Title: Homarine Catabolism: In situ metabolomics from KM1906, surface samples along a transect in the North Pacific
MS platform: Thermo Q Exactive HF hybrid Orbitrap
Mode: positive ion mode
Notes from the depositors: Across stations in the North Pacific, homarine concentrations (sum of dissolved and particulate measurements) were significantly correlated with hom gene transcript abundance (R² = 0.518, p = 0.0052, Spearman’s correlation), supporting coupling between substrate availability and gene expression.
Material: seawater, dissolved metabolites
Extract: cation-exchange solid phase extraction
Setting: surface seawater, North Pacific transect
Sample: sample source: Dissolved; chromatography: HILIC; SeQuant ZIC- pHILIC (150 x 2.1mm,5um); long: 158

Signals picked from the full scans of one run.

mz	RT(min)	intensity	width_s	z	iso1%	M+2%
378.905	10.03	1.7e4	9	-	-	-
114.066	10.03	1.7e4	29	-	-	-
329.134	10.04	3.4e4	15	-	-	-
106.053	10.04	1.6e4	6	-	-	-
237.153	10.06	3.3e4	17	-	-	-
162.929	10.06	2.0e4	7	-	-	-
553.930	10.06	1.7e4	11	-	-	-
384.358	10.06	1.7e4	17	-	-	-
226.035	10.07	1.9e4	21	-	-	-
239.026	10.09	3.3e4	20	-	-	-
151.096	10.09	2.2e4	7	-	-	-
174.998	10.09	1.7e4	14	-	-	-
257.036	10.10	3.2e4	18	-	-	-
171.101	10.10	2.1e4	7	-	-	-
392.960	10.10	2.1e4	74	-	-	-
204.053	10.12	1.1e5	54	1	12	-
282.030	10.12	1.8e4	13	-	-	-
261.143	10.12	1.7e4	23	-	-	-
144.081	10.13	2.6e4	40	-	-	-
422.869	10.13	2.0e4	15	-	-	-
140.082	10.13	1.9e4	71	-	-	-
108.045	10.13	1.9e4	30	-	-	-
360.150	10.13	1.8e4	16	-	-	-
140.143	10.13	1.8e4	19	-	-	-
156.052	10.13	1.8e4	12	-	-	-
200.092	10.13	1.8e4	15	-	-	-
120.081	10.13	1.7e4	19	-	-	-
71.050	10.13	1.6e4	81	-	-	-
96.056	10.15	6.7e4	11	-	-	-
85.051	10.15	5.1e4	15	-	-	-
120.056	10.15	5.0e4	18	-	-	-
111.067	10.15	4.3e4	25	-	-	-
69.045	10.15	4.1e4	24	-	-	-
205.068	10.15	3.7e4	17	-	-	-
123.055	10.15	3.5e4	16	-	-	-
107.061	10.15	2.5e4	21	-	-	-
97.051	10.15	2.3e4	26	-	-	-
73.040	10.15	2.0e4	31	-	-	-
99.067	10.15	1.7e4	15	-	-	-
242.222	10.15	1.7e4	13	-	-	-
124.051	10.15	1.6e4	12	-	-	-
162.076	10.17	5.3e4	19	-	-	-
186.185	10.17	1.8e4	27	-	-	-
159.022	10.18	2.9e4	7	-	-	-
122.071	10.18	2.3e4	53	-	-	-
136.062	10.18	1.9e4	27	-	-	-
193.134	10.18	1.9e4	43	-	-	-
202.921	10.18	1.8e4	32	-	-	-
340.348	10.18	1.7e4	9	-	-	-
166.975	10.18	1.7e4	27	-	-	-
84.056	10.20	4.0e4	19	-	-	-
70.041	10.20	2.2e4	20	-	-	-
243.109	10.20	2.1e4	19	-	-	-
256.059	10.20	1.8e4	27	-	-	-
315.920	10.20	1.7e4	20	-	-	-
106.053	10.20	1.7e4	12	-	-	-
250.051	10.21	6.0e4	76	-	-	-
335.978	10.21	4.5e4	107	-	-	-
113.046	10.21	3.1e4	10	-	-	-
178.123	10.21	2.5e4	127	-	-	-
117.066	10.21	2.5e4	32	-	-	-
77.039	10.21	2.5e4	9	-	-	-
98.060	10.21	2.1e4	59	-	-	-
369.135	10.21	1.7e4	60	-	-	-
82.945	10.21	1.6e4	5	-	-	-
129.102	10.21	1.6e4	15	-	-	-
202.180	10.23	2.5e4	84	-	-	-
106.065	10.23	2.4e4	21	-	-	-
368.097	10.23	1.9e4	42	-	-	-
257.153	10.23	1.8e4	10	-	-	-
105.070	10.23	1.6e4	33	-	-	-
195.076	10.24	9.2e4	17	1	18	-
172.152	10.24	3.2e4	73	-	-	-
147.040	10.24	2.5e4	10	-	-	-
198.149	10.24	2.1e4	49	-	-	-
106.075	10.24	2.1e4	50	-	-	-
225.134	10.24	2.0e4	8	-	-	-
141.955	10.26	5.4e4	18	-	-	-
102.055	10.26	2.7e4	31	-	-	-
117.102	10.26	2.2e4	182	-	-	-
114.066	10.26	1.7e4	17	-	-	-
95.050	10.27	1.1e5	65	-	-	-
185.056	10.27	2.6e4	16	-	-	-
192.138	10.27	1.6e4	8	-	-	-
122.060	10.29	1.9e4	52	-	-	-
134.081	10.31	1.2e5	17	-	-	-
160.982	10.31	2.1e4	13	-	-	-
123.067	10.31	2.0e4	40	-	-	-
202.144	10.31	1.9e4	106	-	-	-
203.103	10.32	3.0e4	31	-	-	-
140.107	10.32	2.0e4	31	-	-	-
268.249	10.32	1.8e4	13	-	-	-
164.092	10.34	9.1e4	17	-	-	-
159.076	10.34	2.9e4	35	-	-	-
196.975	10.34	2.6e4	52	-	-	-
164.029	10.35	3.5e4	20	-	-	-
140.037	10.35	1.9e4	63	-	-	-
384.358	10.35	1.8e4	15	-	-	-
102.067	10.35	1.7e4	26	-	-	-
267.002	10.37	6.1e4	12	-	-	-
245.020	10.37	5.8e4	12	-	-	-
193.095	10.37	2.5e4	212	-	-	-
240.065	10.37	2.4e4	13	-	-	-
84.081	10.37	1.8e4	17	-	-	-
272.143	10.37	1.7e4	17	-	-	-
188.103	10.37	1.6e4	16	-	-	-
223.038	10.40	4.7e4	14	-	-	-
244.060	10.40	2.0e4	10	-	-	-
358.877	10.40	2.0e4	32	-	-	-
89.060	10.40	1.8e4	9	-	-	-
211.071	10.40	1.8e4	13	-	-	-
294.877	10.40	1.6e4	21	-	-	-
176.092	10.42	9.2e4	23	-	-	-
479.865	10.42	2.8e4	9	-	-	-
92.071	10.42	1.9e4	67	-	-	-
185.117	10.42	1.8e4	24	-	-	-
173.128	10.42	1.7e4	20	-	-	-
476.891	10.42	1.6e4	17	-	-	-
294.952	10.43	9.4e4	177	-	-	-
340.348	10.43	2.1e4	23	-	-	-
188.128	10.43	1.9e4	50	-	-	-
399.109	10.43	1.7e4	30	-	-	-
138.091	10.43	1.7e4	25	-	-	-
343.154	10.43	1.7e4	11	-	-	-
176.128	10.45	3.7e4	19	-	-	-
77.039	10.45	3.0e4	43	-	-	-
249.185	10.45	2.0e4	42	-	-	-
390.964	10.45	2.0e4	41	-	-	-
398.913	10.45	2.0e4	21	-	-	-
417.847	10.45	1.8e4	10	-	-	-
254.004	10.47	1.7e4	8	-	-	-
124.051	10.48	1.6e4	9	-	-	-
226.035	10.48	1.6e4	12	-	-	-
347.145	10.50	2.2e4	10	-	-	-
60.058	10.51	6.0e4	7	-	-	-
106.052	10.51	1.8e4	12	-	-	-
268.249	10.51	1.6e4	16	-	-	-
250.128	10.53	2.9e4	17	-	-	-
162.984	10.54	2.4e4	139	-	-	-
202.107	10.54	1.8e4	22	-	-	-
246.099	10.54	1.7e4	9	-	-	-
128.082	10.54	1.6e4	11	-	-	-
106.075	10.54	1.6e4	15	-	-	-
197.153	10.56	1.6e4	8	-	-	-
189.087	10.57	2.1e4	19	-	-	-
176.007	10.57	2.1e4	11	-	-	-
189.123	10.57	2.0e4	30	-	-	-
157.028	10.57	1.7e4	24	-	-	-
99.067	10.57	1.6e4	8	-	-	-
215.037	10.59	4.0e4	12	-	-	-
129.041	10.59	2.7e4	21	-	-	-
385.098	10.59	1.8e4	19	-	-	-
304.899	10.59	1.6e4	42	-	-	-
72.045	10.59	1.6e4	23	-	-	-
104.107	10.61	5.8e4	38	-	-	-
171.073	10.61	5.0e4	14	-	-	-
214.003	10.61	4.8e4	17	-	-	-
192.123	10.61	2.8e4	24	-	-	-
206.102	10.61	2.1e4	18	-	-	-
279.975	10.61	2.1e4	9	-	-	-
369.958	10.61	2.1e4	17	-	-	-
122.071	10.61	2.1e4	41	-	-	-
210.076	10.61	1.8e4	7	-	-	-
215.164	10.61	1.8e4	21	-	-	-
189.985	10.61	1.7e4	15	-	-	-
447.979	10.61	1.7e4	10	-	-	-
680.480	10.61	1.6e4	22	-	-	-
230.077	10.61	1.6e4	11	-	-	-
325.032	10.62	2.2e4	13	-	-	-
124.039	10.64	3.2e4	27	-	-	-
147.074	10.64	2.6e4	25	-	-	-
429.968	10.64	1.7e4	11	-	-	-
132.043	10.65	4.7e4	17	-	-	-
529.927	10.65	2.2e4	18	-	-	-
257.153	10.65	1.6e4	23	-	-	-
357.098	10.67	1.8e4	13	-	-	-
252.144	10.69	8.3e4	19	-	-	-
131.082	10.70	2.1e4	28	-	-	-
151.096	10.70	1.8e4	32	-	-	-
232.129	10.72	1.8e4	12	-	-	-
360.852	10.72	1.7e4	15	-	-	-
155.043	10.73	1.9e4	32	-	-	-
162.076	10.75	2.3e4	22	-	-	-
201.087	10.75	1.8e4	9	-	-	-
238.986	10.76	1.8e4	12	-	-	-
137.057	10.76	1.8e4	16	-	-	-
118.998	10.76	1.7e4	5	-	-	-
110.072	10.78	9.8e4	36	-	-	-
396.395	10.78	2.0e4	35	-	-	-
186.185	10.78	2.0e4	26	-	-	-
381.297	10.78	1.9e4	34	-	-	-
122.006	10.78	1.9e4	11	-	-	-
554.869	10.78	1.7e4	8	-	-	-
122.060	10.78	1.7e4	16	-	-	-
222.113	10.78	1.7e4	7	-	-	-
343.154	10.78	1.6e4	17	-	-	-
147.080	10.79	1.9e4	43	-	-	-
94.042	10.81	2.5e4	28	-	-	-
109.065	10.81	1.6e4	67	-	-	-
456.883	10.83	2.7e4	29	-	-	-
